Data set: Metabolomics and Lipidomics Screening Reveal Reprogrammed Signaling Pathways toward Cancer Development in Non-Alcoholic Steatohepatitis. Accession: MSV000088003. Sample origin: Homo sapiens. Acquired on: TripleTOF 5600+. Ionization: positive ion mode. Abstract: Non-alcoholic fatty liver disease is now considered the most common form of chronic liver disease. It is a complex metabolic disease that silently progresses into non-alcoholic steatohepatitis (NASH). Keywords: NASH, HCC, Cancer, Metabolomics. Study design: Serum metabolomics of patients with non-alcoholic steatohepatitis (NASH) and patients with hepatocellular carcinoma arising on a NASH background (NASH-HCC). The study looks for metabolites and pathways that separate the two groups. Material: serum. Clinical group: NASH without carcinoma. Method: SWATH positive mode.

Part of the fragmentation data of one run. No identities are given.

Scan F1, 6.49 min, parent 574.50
559.263	100
561.274	81
572.297	44
265.036	44
281.011	41
562.276	29
560.264	26
567.258	19
569.294	18
558.286	17

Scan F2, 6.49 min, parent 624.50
610.182	100
611.185	77
355.067	67
612.185	51
356.072	26
265.032	20
221.085	18
611.297	16
613.182	15
609.299	14

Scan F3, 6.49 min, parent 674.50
670.332	100
669.345	76
429.090	69
281.010	66
265.037	60
653.385	60
655.370	51
667.428	48
660.293	44
659.425	43

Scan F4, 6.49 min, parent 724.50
281.008	100
265.036	73
701.153	52
706.359	50
712.416	37
590.337	36
589.323	36
711.149	34
719.394	30
722.375	30

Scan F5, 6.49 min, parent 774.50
281.011	100
768.443	66
766.449	61
760.234	60
503.112	55
265.036	52
750.462	43
759.233	43
751.457	40
567.046	39

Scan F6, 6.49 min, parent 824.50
281.009	100
808.473	73
810.467	59
265.036	55
811.477	46
807.010	46
449.027	37
283.006	37
206.978	33
813.514	33

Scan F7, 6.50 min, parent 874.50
281.010	100
265.037	59
855.448	50
282.995	50
550.078	46
851.433	43
627.197	31
414.896	30
867.811	29
869.774	29

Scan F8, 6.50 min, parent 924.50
281.009	100
908.918	65
908.228	65
905.073	53
917.927	45
916.409	42
904.963	36
902.279	36
914.604	36
243.042	36

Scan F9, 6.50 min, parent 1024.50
281.014	100
1013.499	88
1017.000	73
1002.680	58
1020.434	51
1010.983	51
1002.062	44
1011.823	43
1006.653	33
1022.971	29

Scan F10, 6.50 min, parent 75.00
59.049	100
61.034	25
53.001	15
60.048	10
69.043	9
53.037	6
70.065	5
55.053	4

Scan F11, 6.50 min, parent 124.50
118.085	100
58.064	75
65.037	37
59.048	36
73.063	27
117.060	26
91.051	22
72.079	20
121.025	19
77.037	19

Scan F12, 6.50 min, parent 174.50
152.071	100
110.061	89
146.061	74
118.066	66
143.073	36
115.054	30
65.038	29
144.081	24
93.034	21
117.059	19

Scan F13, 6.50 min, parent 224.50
146.061	100
188.071	77
118.065	69
120.081	44
144.081	36
207.114	31
189.074	29
143.073	29
132.081	23
117.060	21

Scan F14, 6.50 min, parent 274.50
149.023	100
261.140	20
150.026	13
132.102	12
205.084	10
239.148	9
265.038	8
198.111	6
86.096	6
120.080	5

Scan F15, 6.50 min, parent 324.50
152.069	100
265.034	57
175.034	41
304.177	37
249.063	36
303.140	34
197.924	31
191.006	28
307.109	24
305.129	20

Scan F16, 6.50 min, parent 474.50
445.121	100
341.022	92
429.091	54
369.126	53
446.124	50
265.036	47
221.085	42
464.220	37
249.065	36
430.092	35

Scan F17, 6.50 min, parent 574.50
559.248	100
561.270	77
560.267	58
281.008	39
265.033	28
556.327	24
569.299	23
572.279	22
565.271	21
562.284	20

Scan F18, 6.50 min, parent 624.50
610.183	100
355.067	96
611.181	53
612.168	38
267.000	31
221.084	30
356.069	28
265.032	24
357.062	23
281.005	22

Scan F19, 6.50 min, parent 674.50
429.081	100
653.361	93
655.362	84
669.368	80
654.361	79
281.014	67
659.441	65
667.420	62
656.363	45
341.017	44

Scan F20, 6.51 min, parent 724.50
281.008	100
720.383	84
714.367	60
589.317	55
706.423	53
243.054	51
719.382	50
701.234	49
717.104	47
711.423	43

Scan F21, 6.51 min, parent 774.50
758.227	100
281.011	52
750.451	50
759.222	47
766.423	41
758.380	39
265.038	39
759.357	34
768.434	30
763.257	28

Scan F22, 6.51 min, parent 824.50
281.011	100
265.038	36
549.071	36
206.982	32
800.576	29
243.049	28
808.503	25
711.134	24
809.434	22
804.481	22

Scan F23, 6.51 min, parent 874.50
281.007	100
869.133	92
853.365	87
872.867	37
870.307	37
851.380	36
850.795	36
834.097	36
265.030	31
206.980	29

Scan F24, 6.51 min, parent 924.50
921.999	100
908.249	99
281.011	91
916.426	85
913.385	79
914.978	75
909.893	69
922.046	60
915.768	59
909.147	59

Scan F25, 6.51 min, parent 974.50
958.484	100
281.014	71
957.298	67
967.778	50
918.411	49
959.987	42
956.386	42
952.806	38
971.010	34
959.724	33

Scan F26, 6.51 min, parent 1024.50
281.009	100
1005.288	63
1004.208	57
980.573	56
1015.537	50
1015.951	50
1012.438	44
1003.695	44
1003.086	44
1015.235	38

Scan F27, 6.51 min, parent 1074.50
1068.272	100
1068.477	83
1065.962	78
1069.110	69
1070.702	69
1067.648	69
1067.872	65
1059.120	60
1068.061	52
1060.468	52

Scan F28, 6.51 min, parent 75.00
59.049	100
61.031	17
53.001	13
69.044	9
60.048	8
65.038	6

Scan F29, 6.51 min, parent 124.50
118.087	100
58.065	43
121.031	31
59.049	27
65.037	22
91.054	22
59.073	21
70.065	21
73.065	20
117.060	20

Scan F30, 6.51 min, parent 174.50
152.071	100
110.061	82
118.065	60
146.060	59
143.073	41
65.039	34
115.055	29
144.081	22
153.074	21
117.059	21
